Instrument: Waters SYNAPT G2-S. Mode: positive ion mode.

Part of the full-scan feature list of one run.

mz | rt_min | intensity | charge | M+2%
615.978 | 12.20 | 1.0e3 | - | -
255.173 | 12.20 | 9.9e2 | - | -
191.139 | 12.26 | 1.0e3 | - | -
255.231 | 12.26 | 7.1e2 | - | -
790.586 | 12.29 | 1.6e3 | - | -
252.159 | 12.29 | 1.6e3 | - | -
593.459 | 12.29 | 1.1e3 | 2 | -
702.525 | 12.32 | 5.9e3 | 1 | -
747.559 | 12.32 | 1.4e3 | - | -
556.460 | 12.32 | 6.8e2 | - | -
658.496 | 12.36 | 9.4e3 | 1 | -
575.119 | 12.39 | 2.0e4 | 1 | -
614.468 | 12.39 | 1.2e4 | 1 | 12
592.148 | 12.39 | 1.1e4 | - | -
597.104 | 12.39 | 7.6e3 | 1 | -
613.078 | 12.39 | 6.3e3 | 1 | -
810.592 | 12.39 | 2.4e3 | - | -
620.182 | 12.39 | 1.1e3 | - | -
659.194 | 12.39 | 1.0e3 | - | -
550.449 | 12.39 | 8.6e2 | - | -
635.399 | 12.39 | 8.4e2 | - | -
526.410 | 12.45 | 8.2e3 | - | -
570.439 | 12.45 | 6.5e3 | 1 | 15
766.561 | 12.45 | 3.8e3 | 1 | -
509.383 | 12.45 | 8.8e2 | - | -
227.198 | 12.48 | 6.2e3 | - | -
722.532 | 12.48 | 4.2e3 | 1 | -
482.381 | 12.48 | 3.2e3 | - | -
571.946 | 12.48 | 7.8e2 | - | -
634.475 | 12.51 | 3.3e3 | 1 | -
678.504 | 12.51 | 2.8e3 | 1 | -
598.522 | 12.51 | 1.2e3 | - | -
369.356 | 12.51 | 9.9e2 | - | -
265.252 | 12.51 | 8.8e2 | - | -
590.445 | 12.55 | 3.5e3 | 1 | -
338.345 | 12.55 | 2.2e3 | - | -
228.230 | 12.55 | 2.1e3 | - | -
668.644 | 12.55 | 1.1e3 | 1 | -
368.430 | 12.58 | 4.8e3 | 1 | -
283.224 | 12.58 | 4.3e3 | - | -
546.415 | 12.58 | 3.3e3 | 1 | -
117.064 | 12.58 | 2.3e3 | - | -
327.253 | 12.58 | 2.3e3 | - | -
343.228 | 12.58 | 1.8e3 | - | -
271.154 | 12.58 | 7.2e2 | - | -
269.247 | 12.58 | 6.9e2 | - | -
331.227 | 12.61 | 3.5e3 | - | -
502.387 | 12.61 | 2.5e3 | - | -
270.280 | 12.61 | 1.6e3 | - | -
458.358 | 12.61 | 1.6e3 | - | -
291.232 | 12.61 | 1.1e3 | - | -
375.256 | 12.61 | 1.1e3 | - | -
227.125 | 12.61 | 8.1e2 | - | -
255.211 | 12.61 | 8.0e2 | - | -
419.285 | 12.61 | 7.9e2 | - | -
479.286 | 12.61 | 7.5e2 | - | -
315.181 | 12.61 | 6.9e2 | - | -
243.883 | 12.67 | 1.5e3 | - | -
549.432 | 12.67 | 1.1e3 | - | -
614.505 | 12.70 | 1.2e3 | - | -
668.640 | 12.70 | 1.1e3 | - | -
709.589 | 12.70 | 1.1e3 | - | -
839.324 | 12.70 | 1.0e3 | - | -
864.567 | 12.73 | 1.2e3 | - | -
273.221 | 12.73 | 9.4e2 | - | -
527.919 | 12.73 | 7.8e2 | - | -
638.632 | 12.76 | 2.3e3 | 1 | -
668.651 | 12.76 | 7.4e2 | - | -
309.205 | 12.79 | 8.0e3 | - | -
708.589 | 12.79 | 2.3e3 | - | -
339.349 | 12.79 | 1.0e3 | - | -
327.081 | 12.79 | 7.5e2 | - | -
215.887 | 12.79 | 7.0e2 | - | -
277.263 | 12.83 | 1.5e3 | - | -
666.663 | 12.83 | 1.1e3 | - | -
570.443 | 12.83 | 1.1e3 | - | -
928.736 | 12.83 | 1.0e3 | 1 | -
87.998 | 12.83 | 8.4e2 | - | -
313.216 | 12.89 | 1.8e3 | - | -
165.986 | 12.89 | 1.1e3 | - | -
769.332 | 12.89 | 1.1e3 | 1 | -
658.498 | 12.89 | 7.6e2 | - | -
297.241 | 12.92 | 5.6e3 | - | -
100.503 | 12.92 | 7.8e2 | - | -
98.955 | 12.95 | 1.1e4 | - | -
251.045 | 12.95 | 6.4e3 | - | -
100.950 | 12.95 | 4.8e3 | 1 | -
228.230 | 12.95 | 2.0e3 | - | -
115.958 | 12.95 | 1.5e3 | - | -
143.975 | 12.95 | 7.9e2 | - | -
689.559 | 12.95 | 7.7e2 | - | -
505.402 | 12.95 | 7.3e2 | 2 | -
99.506 | 12.99 | 1.7e3 | - | -
483.385 | 12.99 | 8.9e2 | - | -
165.072 | 12.99 | 6.9e2 | - | -
139.982 | 13.02 | 8.1e3 | 1 | 51
311.257 | 13.02 | 2.3e3 | - | -
614.469 | 13.02 | 9.9e2 | - | -
126.954 | 13.02 | 8.0e2 | - | -
512.429 | 13.05 | 3.9e3 | - | -
124.958 | 13.05 | 2.2e3 | - | -
99.962 | 13.05 | 2.1e3 | - | -
672.549 | 13.05 | 1.9e3 | - | -
355.288 | 13.05 | 9.0e2 | - | -
145.949 | 13.05 | 8.1e2 | - | -
122.958 | 13.05 | 7.3e2 | - | -
363.315 | 13.11 | 1.4e4 | - | -
341.270 | 13.11 | 8.9e3 | 1 | -
407.344 | 13.11 | 6.8e3 | - | -
385.299 | 13.11 | 5.4e3 | - | -
468.401 | 13.11 | 3.2e3 | - | -
424.372 | 13.11 | 3.0e3 | - | -
298.244 | 13.11 | 1.2e3 | - | -
606.990 | 13.11 | 1.2e3 | - | -
89.053 | 13.11 | 8.6e2 | - | -
151.092 | 13.14 | 4.8e3 | - | -
357.244 | 13.14 | 4.2e3 | - | -
195.120 | 13.14 | 1.1e3 | - | -
133.080 | 13.14 | 8.7e2 | - | -
550.644 | 13.14 | 7.9e2 | - | -
144.977 | 13.21 | 1.4e3 | - | -
140.989 | 13.21 | 1.1e3 | - | -
102.948 | 13.21 | 1.0e3 | - | -
703.577 | 13.21 | 7.4e2 | - | -
269.099 | 13.24 | 2.2e5 | 1 | 4
241.066 | 13.24 | 6.6e3 | 1 | -
184.030 | 13.24 | 2.8e3 | - | -
213.034 | 13.24 | 1.9e3 | - | -
413.276 | 13.24 | 1.7e3 | - | -
606.487 | 13.24 | 1.7e3 | - | -
225.034 | 13.24 | 1.3e3 | - | -
702.242 | 13.24 | 1.1e3 | - | -
197.038 | 13.24 | 1.1e3 | - | -
236.166 | 13.24 | 1.1e3 | - | -
664.482 | 13.24 | 9.0e2 | - | -
111.085 | 13.30 | 5.6e3 | - | -
110.065 | 13.30 | 4.7e3 | - | -
122.065 | 13.30 | 4.3e3 | - | -
112.081 | 13.30 | 3.5e3 | - | -
126.097 | 13.30 | 3.1e3 | - | -
163.093 | 13.30 | 3.0e3 | - | -
155.124 | 13.30 | 2.8e3 | - | -
165.109 | 13.30 | 2.5e3 | - | -
150.097 | 13.30 | 2.4e3 | - | -
884.705 | 13.30 | 2.4e3 | 1 | 16
97.962 | 13.30 | 2.3e3 | - | -
190.105 | 13.30 | 2.0e3 | - | -
161.077 | 13.30 | 1.9e3 | - | -
176.089 | 13.30 | 1.9e3 | - | -
167.125 | 13.30 | 1.4e3 | - | -
182.958 | 13.30 | 1.4e3 | - | -
140.112 | 13.30 | 1.3e3 | - | -
125.077 | 13.30 | 1.3e3 | - | -
140.076 | 13.30 | 1.3e3 | - | -
664.535 | 13.30 | 1.3e3 | 2 | -
114.096 | 13.30 | 1.2e3 | - | -
188.089 | 13.30 | 1.2e3 | - | -
123.086 | 13.30 | 1.1e3 | - | -
206.136 | 13.30 | 1.1e3 | - | -
723.171 | 13.30 | 1.1e3 | 1 | 55
231.133 | 13.30 | 1.0e3 | - | -
125.101 | 13.30 | 1.0e3 | - | -
90.500 | 13.30 | 1.0e3 | - | -
164.113 | 13.30 | 9.7e2 | - | -
219.133 | 13.30 | 9.5e2 | - | -
85.069 | 13.30 | 8.8e2 | - | -
191.125 | 13.30 | 8.7e2 | - | -
170.091 | 13.30 | 8.5e2 | - | -
189.109 | 13.30 | 8.2e2 | - | -
519.348 | 13.30 | 8.2e2 | - | -
101.958 | 13.30 | 8.0e2 | - | -
243.133 | 13.30 | 7.9e2 | - | -
233.148 | 13.30 | 7.1e2 | - | -
523.486 | 13.30 | 6.9e2 | - | -
109.070 | 13.33 | 1.9e3 | - | -
698.617 | 13.33 | 9.6e2 | - | -
108.049 | 13.33 | 8.4e2 | - | -
143.953 | 13.37 | 1.5e3 | - | -
612.527 | 13.37 | 1.2e3 | - | -
146.975 | 13.37 | 8.5e2 | - | -
341.271 | 13.37 | 7.7e2 | - | -
311.258 | 13.40 | 1.1e4 | 1 | -
327.232 | 13.40 | 2.5e3 | - | -
103.949 | 13.40 | 2.3e3 | - | -
663.478 | 13.40 | 2.1e3 | - | -
664.558 | 13.40 | 1.7e3 | 1 | -
371.260 | 13.40 | 1.4e3 | - | -
730.596 | 13.40 | 1.4e3 | - | -
726.616 | 13.40 | 9.5e2 | - | -
141.953 | 13.40 | 8.6e2 | - | -
441.307 | 13.43 | 5.1e3 | 1 | -
917.434 | 13.43 | 2.8e3 | - | -
901.458 | 13.43 | 2.6e3 | - | -
355.286 | 13.43 | 2.0e3 | 1 | -
105.947 | 13.43 | 9.5e2 | - | -
524.467 | 13.52 | 1.2e3 | - | -
463.411 | 13.52 | 1.1e3 | - | -
419.380 | 13.56 | 2.8e3 | - | -
397.337 | 13.56 | 1.4e3 | - | -
337.239 | 13.56 | 1.4e3 | - | -
